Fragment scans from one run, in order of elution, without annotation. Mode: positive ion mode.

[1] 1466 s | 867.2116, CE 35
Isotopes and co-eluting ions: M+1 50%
271.1128 0.11; 289.0488 0.18; 291.1936 0.10; 301.1032 0.16; 407.1184 0.24; 409.1061 0.57; 411.1895 0.14; 419.1896 0.11; 425.0811 0.17; 427.0281 0.22; 433.2289 0.17; 437.0797 0.13; 451.1140 0.40; 517.2455 0.09; 535.0356 0.14; 545.1479 0.23; 553.1703 0.26; 559.0944 0.22; 571.0815 0.88; 577.0159 0.93; 579.1212 0.75; 589.0212 1.00; 621.0675 0.19; 679.1414 0.15; 697.0546 0.71; 715.0005 0.45; 740.9221 0.47; 849.1358 0.15

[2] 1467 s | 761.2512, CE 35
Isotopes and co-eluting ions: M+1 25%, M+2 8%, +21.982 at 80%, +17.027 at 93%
407.0309 0.09; 467.3564 0.05; 472.3824 0.21; 502.4593 0.05; 553.0118 0.31; 553.7302 1.00; 554.8342 0.07; 569.2267 0.06; 581.1131 0.08; 583.4686 0.11; 598.5373 0.06; 599.3271 0.27; 600.4101 0.05; 603.6544 0.06; 609.1411 0.05; 616.0146 0.07; 617.0840 0.06; 621.1570 0.05; 670.8526 0.05; 680.0442 0.07; 682.7033 0.08; 689.2839 0.08; 699.2501 0.10; 715.1198 0.06; 717.3382 0.43; 719.2333 0.06; 725.5204 0.07; 743.1782 0.30

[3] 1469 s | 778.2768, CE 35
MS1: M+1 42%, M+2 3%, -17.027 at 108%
375.1500 0.05; 489.0903 0.06; 511.1589 0.06; 519.9861 0.12; 567.9951 0.06; 570.6037 0.31; 571.3970 0.06; 576.9117 0.50; 577.5394 0.06; 592.2607 0.06; 593.1782 0.06; 600.4828 0.24; 601.2064 0.47; 607.8643 0.06; 611.2184 0.13; 616.0811 0.05; 617.2377 1.00; 633.1008 0.08; 636.5985 0.07; 697.2114 0.21; 724.8276 0.06; 732.2484 0.15; 733.7429 0.06; 742.2531 0.19; 743.2432 0.12; 750.4245 0.06; 759.2867 0.10; 760.1882 0.31

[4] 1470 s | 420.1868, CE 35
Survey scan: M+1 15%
133.0133 0.06; 150.1378 0.03; 205.0589 0.04; 217.1406 0.03; 222.9689 0.36; 240.8404 0.19; 252.8130 0.10; 258.1568 0.06; 258.8430 0.43; 270.8341 0.20; 276.8993 0.04; 288.0175 0.05; 294.8636 1.00

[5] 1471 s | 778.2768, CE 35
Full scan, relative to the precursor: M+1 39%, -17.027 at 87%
331.1594 0.09; 409.1901 0.04; 440.9238 0.04; 459.3322 0.04; 466.1306 0.05; 467.4977 0.04; 495.8268 0.07; 525.1340 0.04; 546.3013 0.04; 571.2148 0.06; 575.9471 0.06; 577.0258 0.30; 592.2110 0.04; 598.1808 0.08; 599.0452 0.04; 601.0740 0.35; 606.3973 0.04; 617.1691 1.00; 624.5277 0.04; 631.1645 0.11; 657.8024 0.06; 719.7479 0.04; 724.8814 0.05; 732.3305 0.04; 742.1164 0.07; 745.9330 0.04; 759.8837 0.16; 760.4890 0.12

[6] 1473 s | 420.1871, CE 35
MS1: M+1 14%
132.9981 0.05; 144.9630 0.03; 150.1495 0.04; 175.0493 0.04; 205.1143 0.06; 217.0657 0.04; 223.0807 0.44; 240.2994 0.05; 240.9880 0.22; 252.8401 0.14; 258.2612 0.14; 258.9753 0.46; 270.3360 0.07; 270.9944 0.23; 277.0558 0.04; 288.1807 0.06; 294.2493 0.13; 294.9355 1.00; 402.0815 0.08; 402.7033 0.23

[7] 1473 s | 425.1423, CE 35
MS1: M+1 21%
275.1634 0.07; 293.1230 1.00; 317.1401 0.11; 333.1601 0.04; 335.0972 0.10; 381.1833 0.03; 407.0843 0.05

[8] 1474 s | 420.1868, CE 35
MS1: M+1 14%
133.0572 0.05; 150.0467 0.03; 175.0717 0.04; 205.1053 0.06; 217.0558 0.04; 222.9832 0.44; 235.0804 0.04; 240.1914 0.06; 240.9034 0.21; 252.8271 0.17; 258.2846 0.10; 258.9195 0.44; 270.3373 0.05; 270.9763 0.27; 276.9485 0.05; 288.0915 0.07; 295.0560 1.00; 401.9666 0.06; 402.6916 0.22

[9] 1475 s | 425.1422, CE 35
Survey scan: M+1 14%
275.1233 0.08; 293.1927 1.00; 317.1130 0.07; 335.1243 0.09

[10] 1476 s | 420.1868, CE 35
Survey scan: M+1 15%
133.0198 0.05; 145.0169 0.03; 150.0684 0.03; 175.0219 0.03; 205.1261 0.05; 217.0169 0.04; 222.9829 0.29; 234.9762 0.04; 240.1206 0.04; 240.9510 0.17; 252.8588 0.13; 258.7987 0.45; 270.8556 0.29; 277.0472 0.04; 288.0798 0.06; 294.9188 1.00; 402.0529 0.05; 402.7360 0.17

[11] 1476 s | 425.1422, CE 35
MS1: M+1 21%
275.1422 0.07; 293.1793 1.00; 317.1547 0.09; 335.0846 0.10; 407.2444 0.05

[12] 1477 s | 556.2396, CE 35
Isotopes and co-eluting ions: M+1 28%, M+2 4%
175.2141 0.03; 187.0500 0.05; 252.9643 0.04; 291.3102 0.03; 323.2061 0.20; 341.1114 1.00; 358.9071 0.13; 395.2433 0.04; 496.2352 0.04; 510.2986 0.04; 512.3351 0.05; 538.2928 0.08; 539.2178 0.06; 543.4897 0.04

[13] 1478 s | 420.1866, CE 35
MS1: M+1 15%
132.9824 0.04; 145.1099 0.03; 205.1398 0.06; 217.1169 0.05; 223.1355 0.25; 235.1059 0.04; 240.2936 0.06; 240.9368 0.14; 252.8309 0.16; 258.8056 0.41; 270.2265 0.03; 270.9371 0.25; 277.0151 0.04; 288.1089 0.05; 294.9809 1.00; 402.1366 0.06; 402.7657 0.17

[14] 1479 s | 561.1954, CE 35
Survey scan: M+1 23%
381.1456 1.00; 399.1684 0.21; 543.2496 0.03

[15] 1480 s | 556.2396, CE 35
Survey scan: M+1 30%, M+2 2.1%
187.1490 0.12; 323.1696 0.14; 341.1974 1.00; 358.9041 0.14

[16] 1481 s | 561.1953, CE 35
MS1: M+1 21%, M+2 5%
381.1361 1.00; 399.1564 0.18; 543.2596 0.03

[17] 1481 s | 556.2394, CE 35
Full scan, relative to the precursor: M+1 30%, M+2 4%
187.1785 0.12; 217.0207 0.03; 235.0557 0.04; 311.1641 0.05; 323.2454 0.17; 341.1951 1.00; 358.9131 0.21

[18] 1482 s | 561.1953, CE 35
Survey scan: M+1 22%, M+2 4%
381.1593 1.00; 399.1430 0.18; 543.2784 0.03

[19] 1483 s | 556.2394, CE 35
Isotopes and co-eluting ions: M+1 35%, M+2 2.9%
175.1405 0.03; 187.1435 0.12; 217.1124 0.05; 235.0324 0.03; 253.0423 0.03; 291.1737 0.04; 311.1081 0.04; 323.1731 0.16; 341.1308 1.00; 358.8338 0.20

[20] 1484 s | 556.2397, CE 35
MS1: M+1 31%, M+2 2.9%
187.1339 0.10; 217.1384 0.04; 291.2137 0.03; 311.0761 0.05; 323.1877 0.19; 341.1489 1.00; 358.9505 0.18

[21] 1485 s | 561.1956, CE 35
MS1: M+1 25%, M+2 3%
381.1571 1.00; 399.1436 0.19

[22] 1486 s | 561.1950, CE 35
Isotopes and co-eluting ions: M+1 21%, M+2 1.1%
381.1799 1.00; 399.2045 0.20

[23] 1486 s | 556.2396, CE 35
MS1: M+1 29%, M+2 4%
187.1492 0.10; 217.1399 0.04; 311.2241 0.04; 323.2379 0.19; 341.0913 1.00; 358.8547 0.14

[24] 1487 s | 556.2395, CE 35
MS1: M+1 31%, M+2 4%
187.1898 0.10; 252.9849 0.03; 291.2612 0.04; 311.1800 0.04; 323.2407 0.21; 341.1202 1.00; 358.4033 0.04; 359.0283 0.12

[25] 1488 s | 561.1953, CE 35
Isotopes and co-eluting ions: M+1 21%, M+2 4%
381.1390 1.00; 399.1895 0.19

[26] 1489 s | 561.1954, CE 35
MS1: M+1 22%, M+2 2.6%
381.1478 1.00; 399.2275 0.18

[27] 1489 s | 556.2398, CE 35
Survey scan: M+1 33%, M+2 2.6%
187.1157 0.11; 217.1217 0.05; 291.1827 0.03; 311.2057 0.04; 323.1783 0.18; 341.1870 1.00; 358.9062 0.17

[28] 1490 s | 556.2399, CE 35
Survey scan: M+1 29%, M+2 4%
187.1346 0.09; 253.0678 0.03; 311.1462 0.06; 323.1130 0.15; 341.1127 1.00; 358.3159 0.05; 358.9379 0.12

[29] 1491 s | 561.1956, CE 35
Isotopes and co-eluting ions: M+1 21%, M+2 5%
381.1699 1.00; 399.1420 0.19

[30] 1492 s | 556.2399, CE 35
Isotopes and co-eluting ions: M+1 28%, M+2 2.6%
175.2110 0.03; 304.3107 0.09; 323.2144 0.17; 329.3083 0.05; 341.1434 1.00; 359.0881 0.20; 395.3162 0.04; 477.0765 0.05; 510.4419 0.06; 512.3646 0.04; 531.1441 0.03; 538.2219 0.05; 539.4400 0.11; 543.4069 0.08

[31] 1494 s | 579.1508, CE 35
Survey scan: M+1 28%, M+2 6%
247.0802 0.22; 259.1628 0.06; 271.1364 0.08; 275.1602 0.09; 283.1760 0.05; 287.1926 0.05; 289.0519 0.19; 291.0876 0.47; 301.1207 0.23; 303.0675 0.06; 409.0754 0.59; 411.0974 0.17; 421.0165 0.03; 427.0488 1.00; 435.1755 0.04; 439.0336 0.06; 453.1664 0.08; 561.1218 0.06

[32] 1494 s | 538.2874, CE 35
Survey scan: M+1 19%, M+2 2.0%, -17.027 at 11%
163.0456 0.07; 173.1945 0.03; 190.9689 0.08; 209.1901 1.00; 227.1034 0.30; 259.0627 0.11; 294.8107 0.03; 304.9086 0.07; 323.3243 0.03; 328.1679 0.12; 335.3098 0.06; 341.1741 0.09; 370.2950 0.09; 371.1573 0.10; 389.0336 0.09; 467.0740 0.03; 484.9132 0.04; 503.0014 0.14; 507.4407 0.04; 508.1587 0.07; 520.1785 0.29

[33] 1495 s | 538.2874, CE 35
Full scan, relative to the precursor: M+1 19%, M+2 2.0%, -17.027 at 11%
167.1315 0.05; 191.1095 0.07; 209.1315 1.00; 227.0312 0.23; 259.0166 0.07; 277.0660 0.04; 294.9817 0.05; 305.1387 0.04; 323.0007 0.05; 328.0929 0.05; 341.0891 0.14; 353.2783 0.04; 358.6783 0.03; 371.2072 0.12; 503.1254 0.08; 516.4557 0.03; 520.2425 0.07; 521.1946 0.04

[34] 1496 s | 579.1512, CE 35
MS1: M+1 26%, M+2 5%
247.0762 0.26; 259.0555 0.06; 271.1572 0.07; 275.0648 0.10; 283.1305 0.04; 287.0935 0.06; 289.0905 0.16; 291.1398 0.45; 301.0989 0.25; 303.2005 0.06; 409.0806 0.68; 411.1376 0.15; 427.0446 1.00; 435.0919 0.05; 439.0644 0.06; 453.0233 0.08; 560.9918 0.07

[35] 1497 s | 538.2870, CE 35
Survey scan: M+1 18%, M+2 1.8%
167.1722 0.04; 173.1696 0.03; 191.0578 0.06; 209.1332 1.00; 227.0975 0.33; 258.8943 0.04; 295.1517 0.03; 323.1148 0.04; 340.7114 0.05; 341.3243 0.08; 358.8595 0.03; 371.2014 0.10; 389.0151 0.03; 502.5681 0.04; 503.1847 0.06; 520.3325 0.06; 520.9536 0.04

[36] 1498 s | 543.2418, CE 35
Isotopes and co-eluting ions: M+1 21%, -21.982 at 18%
275.1845 0.09; 333.1010 0.67; 335.1306 0.78; 411.2563 1.00; 459.2028 0.11; 487.3043 0.12; 525.2611 0.09

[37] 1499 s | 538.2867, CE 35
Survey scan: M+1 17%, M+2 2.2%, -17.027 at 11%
167.2011 0.06; 173.1330 0.04; 191.1652 0.05; 209.1976 1.00; 227.0751 0.30; 259.0721 0.06; 295.0795 0.07; 323.1902 0.07; 341.1325 0.21; 370.9348 0.18; 388.9872 0.04; 503.1428 0.12; 520.3668 0.06

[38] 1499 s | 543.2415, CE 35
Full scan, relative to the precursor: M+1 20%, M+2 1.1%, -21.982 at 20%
275.1950 0.11; 317.1861 0.03; 333.0854 0.64; 335.1128 0.77; 411.2331 1.00; 412.3511 0.04; 459.2212 0.13; 487.1924 0.13; 525.3064 0.09

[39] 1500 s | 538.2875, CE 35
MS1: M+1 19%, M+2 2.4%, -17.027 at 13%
173.1954 0.05; 209.1727 1.00; 227.0153 0.36; 259.0426 0.08; 295.0751 0.05; 323.1346 0.04; 341.0358 0.17; 353.1783 0.04; 371.1357 0.11; 388.9166 0.04; 502.7703 0.05; 503.4185 0.05; 520.4039 0.04

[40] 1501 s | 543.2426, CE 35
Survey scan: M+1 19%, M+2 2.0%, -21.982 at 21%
275.1343 0.09; 333.1096 0.66; 335.1184 0.76; 411.2502 1.00; 412.3466 0.04; 459.3076 0.11; 487.2682 0.11; 525.2851 0.07

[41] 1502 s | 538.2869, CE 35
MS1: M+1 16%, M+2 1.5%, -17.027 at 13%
173.1913 0.07; 209.1274 1.00; 227.1198 0.37; 294.9937 0.08; 323.2263 0.07; 341.2502 0.12; 370.9359 0.10; 388.7917 0.04; 502.9172 0.12; 520.2945 0.07; 521.1592 0.05

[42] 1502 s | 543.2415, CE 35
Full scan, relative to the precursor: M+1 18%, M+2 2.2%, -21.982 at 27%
275.0772 0.08; 317.0835 0.04; 333.1024 0.64; 335.1223 0.79; 411.2437 1.00; 412.2465 0.05; 459.1719 0.12; 487.3063 0.12; 525.2891 0.09

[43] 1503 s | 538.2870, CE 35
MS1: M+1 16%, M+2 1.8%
167.1078 0.06; 173.2161 0.03; 191.0920 0.07; 209.1994 1.00; 227.1215 0.32; 323.3026 0.07; 341.0156 0.15; 358.7856 0.04; 371.0524 0.13; 484.9982 0.04; 503.1340 0.09; 520.4079 0.11

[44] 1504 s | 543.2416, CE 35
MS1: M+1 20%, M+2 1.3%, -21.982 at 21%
275.0966 0.09; 333.0964 0.66; 335.0742 0.80; 411.2401 1.00; 412.2578 0.04; 459.2885 0.12; 487.2256 0.11; 525.2266 0.09

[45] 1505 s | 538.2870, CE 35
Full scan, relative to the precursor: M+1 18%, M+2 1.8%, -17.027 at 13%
173.1937 0.08; 191.0810 0.08; 209.2267 1.00; 227.0470 0.31; 259.0930 0.04; 277.0927 0.03; 294.8872 0.08; 323.1248 0.07; 341.2061 0.15; 359.0172 0.03; 371.1751 0.09; 388.7718 0.04; 503.0488 0.12; 520.5370 0.08

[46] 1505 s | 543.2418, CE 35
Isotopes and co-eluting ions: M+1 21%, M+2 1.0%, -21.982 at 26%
275.1370 0.09; 333.1451 0.63; 335.1259 0.78; 411.2178 1.00; 412.2805 0.05; 459.1941 0.11; 487.2110 0.10; 525.3292 0.09

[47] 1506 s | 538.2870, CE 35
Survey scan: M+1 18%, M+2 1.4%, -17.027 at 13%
173.1292 0.06; 191.0913 0.09; 209.1380 1.00; 227.1693 0.39; 294.7497 0.05; 312.3754 0.04; 313.1805 0.06; 323.3054 0.11; 328.9924 0.03; 341.1299 0.10; 371.0970 0.11; 373.3234 0.16; 388.7778 0.04; 392.3757 0.09; 467.1248 0.04; 472.2283 0.03; 484.9885 0.04; 502.7641 0.09; 520.2509 0.15; 521.2491 0.10

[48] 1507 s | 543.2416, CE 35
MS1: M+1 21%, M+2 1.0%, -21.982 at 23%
275.1516 0.10; 333.1796 0.60; 335.1196 0.74; 411.2245 1.00; 412.3105 0.05; 459.2180 0.10; 487.2032 0.12; 525.3113 0.09

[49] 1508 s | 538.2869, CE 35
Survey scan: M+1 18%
227.1978 0.21; 290.9932 0.11; 310.0455 0.17; 332.2525 0.14; 345.3260 0.16; 363.2026 0.11; 373.1002 0.87; 375.2389 0.13; 376.3076 0.14; 391.4213 0.50; 392.3582 0.43; 403.0640 0.10; 411.6893 0.19; 417.2378 0.11; 426.3728 0.26; 464.6996 0.11; 467.8836 0.29; 476.5324 0.21; 494.1757 1.00; 495.2048 0.12; 502.3122 0.12; 505.0078 0.20; 509.3184 0.33; 510.3152 0.45; 511.5086 0.12; 520.2520 0.83; 520.9943 0.17; 529.2203 0.29

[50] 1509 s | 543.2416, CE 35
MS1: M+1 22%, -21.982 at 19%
275.0875 0.09; 333.0895 0.51; 335.1758 0.71; 411.2430 1.00; 412.3782 0.05; 459.2924 0.09; 487.3067 0.10; 525.2567 0.11

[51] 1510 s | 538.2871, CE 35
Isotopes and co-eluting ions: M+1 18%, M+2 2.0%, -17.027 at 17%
225.9486 0.06; 251.2818 0.12; 335.2601 0.09; 362.2712 0.06; 364.1356 0.09; 368.2749 0.06; 373.2112 1.00; 376.2137 0.06; 408.0705 0.09; 415.4028 0.06; 439.3770 0.09; 448.2219 0.11; 454.0551 0.07; 459.2045 0.08; 472.2645 0.07; 473.3162 0.13; 487.4146 0.10; 489.9509 0.11; 492.0830 0.08; 494.1321 0.70; 495.1658 0.07; 505.3848 0.09; 511.2380 0.10; 513.8203 0.06; 516.0085 0.20; 520.2203 0.62; 521.3237 0.06; 529.6253 0.07

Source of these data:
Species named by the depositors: Eucommia ulmoides
Acquired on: LTQ-FT (Thermo Fisher Scientific)
This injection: tissue: leaf; isolate: KDRI2022_SE33_EU0001; organism: Eucommia ulmoides
Project: Eucommia ulmoides leaf metabolite analysis
